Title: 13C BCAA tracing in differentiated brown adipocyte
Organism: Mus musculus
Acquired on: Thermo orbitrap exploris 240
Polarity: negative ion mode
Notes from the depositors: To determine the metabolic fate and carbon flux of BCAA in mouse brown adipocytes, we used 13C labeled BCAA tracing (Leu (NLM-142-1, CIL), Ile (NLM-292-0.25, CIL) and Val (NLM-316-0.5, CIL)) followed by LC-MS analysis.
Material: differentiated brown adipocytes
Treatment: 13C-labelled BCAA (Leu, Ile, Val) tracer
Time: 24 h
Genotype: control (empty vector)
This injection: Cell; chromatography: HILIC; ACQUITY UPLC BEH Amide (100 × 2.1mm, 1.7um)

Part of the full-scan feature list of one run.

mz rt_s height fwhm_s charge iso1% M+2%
434.8260 458 1.9e5 4 - - -
232.8834 458 1.9e5 4 - - -
218.9052 458 1.8e5 4 - - -
429.0580 458 1.7e5 3 - - -
541.9908 458 8.9e4 3 - - -
176.9169 459 9.2e5 4 - - -
302.5337 459 8.5e5 4 1 12 -
254.8943 459 5.3e5 4 - - -
292.8951 459 3.1e5 4 - - -
236.8838 459 2.7e5 4 - - -
179.0561 459 2.7e5 105 - - -
97.9595 459 2.5e5 4 - - -
98.9643 459 2.5e5 4 - - -
198.9192 459 2.1e5 4 - - -
823.9914 459 1.8e5 4 - - -
303.0354 459 1.5e5 4 - - -
316.8727 459 1.0e5 4 - - -
203.0742 459 9.7e4 6 - - -
330.8421 459 9.6e4 4 - - -
330.8511 459 8.2e4 4 - - -
145.0417 459 1.0e6 4 - - -
726.0240 459 2.9e5 4 - - -
196.8855 459 2.8e5 4 - - -
121.0885 459 2.0e5 46 - - -
178.9632 459 1.1e5 8 - - -
175.9370 459 1.1e5 4 - - -
253.9145 459 9.4e4 4 - - -
234.9321 459 8.4e4 4 - - -
252.9149 460 1.1e6 3 - - -
189.0316 460 1.0e6 4 - - -
119.0350 460 4.7e5 9 - - -
628.0565 460 4.3e5 3 1 30 -
88.0404 460 4.2e5 75 - - -
270.9254 460 3.8e5 3 - - -
251.9586 460 3.7e5 3 - - -
127.0312 460 3.3e5 4 - - -
252.9426 460 3.2e5 3 - - -
101.0518 460 3.0e5 4 - - -
143.0350 460 2.3e5 4 1 14 -
402.0280 460 1.3e5 7 - - -
330.8923 460 1.1e5 4 - - -
254.9113 460 9.5e4 3 - - -
309.8562 460 8.1e4 11 - - -
125.0245 460 7.4e4 5 - - -
171.0064 461 1.1e6 5 1 3 -
191.0197 461 5.4e5 3 - - -
760.0685 461 3.8e5 6 1 19 7
352.0452 461 3.1e5 3 - - -
496.0740 461 1.8e5 4 - - -
782.0514 461 1.3e5 3 1 31 -
343.0195 461 1.1e5 3 - - -
153.9911 461 1.1e5 7 - - -
305.0281 461 1.1e5 3 - - -
312.8557 461 1.0e5 12 - - -
619.0698 461 7.9e4 3 - - -
540.0537 462 1.0e6 4 1 15 -
73.5677 462 3.3e5 3 - - -
662.6038 462 2.4e5 2 - - -
337.0350 462 2.3e5 4 - - -
248.9838 462 1.5e5 3 - - -
684.0839 462 1.5e5 3 1 27 -
353.0292 462 9.6e4 3 - - -
226.9963 463 6.9e5 3 - - -
535.0373 463 6.6e5 3 1 20 -
744.1054 463 5.9e5 4 1 28 8
377.0656 463 3.7e5 3 1 17 12
232.9257 463 1.1e5 2 - - -
195.0510 463 1.1e5 24 - - -
154.9751 463 9.6e4 7 - - -
235.9917 464 2.2e5 6 - - -
305.0451 464 1.1e5 6 - - -
192.0231 464 1.0e5 6 - - -
194.9058 465 1.1e6 3 - - -
236.9880 465 8.9e5 6 1 9 3
314.9655 465 2.8e5 6 - - -
138.9802 465 2.7e5 7 - - -
431.0264 465 1.6e5 3 - - -
432.9844 465 1.3e5 3 - - -
290.0996 465 1.3e5 3 - - -
356.8812 465 1.3e5 3 - - -
354.8805 465 9.5e4 3 1 37 -
190.0551 465 8.4e4 3 - - -
353.8816 465 8.1e4 3 - - -
238.8701 465 7.4e4 8 - - -
415.0620 465 8.0e5 4 1 14 -
101.0244 465 4.4e5 23 1 14 -
497.0654 465 2.9e5 3 - - -
288.9498 465 1.6e5 18 - - -
196.0744 465 8.6e4 9 - - -
116.9286 466 2.4e5 7 - - -
272.8833 466 2.2e5 6 - - -
240.8708 466 1.0e5 9 - - -
172.9579 467 9.2e5 3 - - -
235.9536 467 8.6e5 4 - - -
313.9311 467 2.4e5 4 1 23 -
278.0006 467 2.2e5 4 - - -
154.0622 467 1.9e5 7 - - -
223.0200 467 1.6e5 7 - - -
208.9346 467 1.5e5 4 - - -
236.9530 467 1.4e5 7 - - -
154.9474 467 1.2e5 5 - - -
232.9791 467 1.2e5 4 - - -
196.9943 467 1.1e5 6 - - -
635.1222 467 1.0e5 3 - - -
146.9660 467 9.9e4 3 - - -
246.9813 467 9.7e4 4 - - -
299.0064 467 8.7e4 6 - - -
173.9574 467 8.5e4 5 - - -
181.0094 467 8.2e4 5 - - -
613.1402 468 4.5e5 4 1 28 -
132.0303 468 3.0e5 9 - - -
323.0288 468 3.0e5 5 1 13 -
180.0639 468 1.0e5 7 - - -
484.0276 468 7.5e4 3 - - -
191.0197 469 9.3e5 3 1 13 -
319.0437 469 2.6e5 5 1 12 -
216.9575 469 1.7e5 3 - - -
294.9350 469 1.1e5 3 - - -
300.0491 469 8.2e4 7 - - -
232.0105 469 1.0e6 5 1 6 -
88.9880 469 7.6e5 7 1 3 -
566.1233 469 6.0e5 7 1 31 22
301.0331 469 1.9e5 5 - - -
621.0854 469 1.5e5 4 1 30 -
315.0124 469 1.4e5 3 - - -
603.0749 469 1.4e5 3 1 33 -
676.0642 469 1.3e5 3 - - -
174.9374 469 1.3e5 3 - - -
307.9966 469 1.0e5 5 - - -
289.9950 469 9.0e4 3 - - -
282.5581 469 7.4e4 3 - - -
78.9590 470 1.1e6 4 - - -
96.9696 470 9.1e5 4 - - -
632.1003 470 8.2e5 3 - - -
443.0461 470 6.7e5 3 1 9 -
192.0180 470 6.1e5 4 - - -
654.0826 470 3.9e5 3 - - -
776.0838 470 3.8e5 3 1 31 -
136.9645 470 2.9e5 17 - - -
73.0295 470 2.8e5 31 - - -
452.0362 470 1.6e5 3 - - -
465.0281 470 1.3e5 4 - - -
247.9844 470 1.1e5 5 - - -
120.9809 470 1.0e5 3 - - -
547.1214 470 9.9e4 3 - - -
415.9900 470 8.4e4 4 - - -
211.0255 470 8.3e4 3 - - -
399.0095 470 8.1e4 4 - - -
205.0354 471 1.2e6 8 1 14 -
207.0421 471 7.6e5 8 - - -
154.9751 471 3.3e5 7 - - -
314.0137 471 2.7e5 6 - - -
378.9945 471 2.4e5 3 - - -
798.0659 471 2.4e5 4 1 31 -
288.0060 471 1.9e5 4 - - -
303.0835 471 1.6e5 3 - - -
820.0482 471 8.1e4 5 - - -
209.0488 472 4.9e5 7 1 14 13
314.9654 472 3.7e5 5 - - -
210.0521 472 1.9e5 7 - - -
232.9524 472 1.8e5 7 - - -
455.0472 472 1.5e5 4 1 11 -
193.0264 472 1.2e5 7 1 23 -
312.8557 472 8.8e4 7 - - -
312.0192 472 8.1e4 7 - - -
587.0300 473 5.2e5 6 1 24 10
129.0194 473 3.7e5 4 - - -
297.0036 473 2.4e5 4 - - -
209.0091 473 1.2e5 3 - - -
189.0405 473 1.1e5 4 - - -
313.9691 473 8.0e4 5 - - -
467.0350 474 3.8e5 3 - - -
271.0573 474 3.3e5 3 - - -
260.0412 474 2.5e5 4 - - -
222.0611 474 9.5e4 2 - - -
206.9969 474 7.7e4 3 - - -
273.0382 474 1.4e5 5 - - -
157.0142 474 1.1e5 3 - - -
231.0147 474 1.0e5 3 - - -
175.0248 475 8.0e5 4 - - -
359.0638 475 6.5e5 4 1 17 10
132.0303 475 2.3e5 14 - - -
240.8708 475 9.6e4 13 - - -
154.0622 476 2.3e5 14 - - -
441.0672 476 1.7e5 4 1 28 -
168.9909 476 7.6e4 6 - - -
561.1082 477 9.5e4 4 - - -
146.9660 477 8.8e4 9 - - -
235.9536 478 1.0e6 10 - - -
313.9311 478 3.4e5 8 1 18 12
278.0006 478 2.4e5 8 - - -
208.9346 478 1.8e5 11 - - -
237.0075 478 1.5e5 3 - - -
354.0608 479 1.2e6 3 1 18 10
376.0428 479 2.2e5 4 1 16 -
179.0381 479 1.5e5 28 - - -
398.0248 479 1.1e5 4 - - -
246.9812 479 1.1e5 12 - - -
172.9579 479 1.1e6 10 - - -
588.0753 479 2.7e5 3 - - -
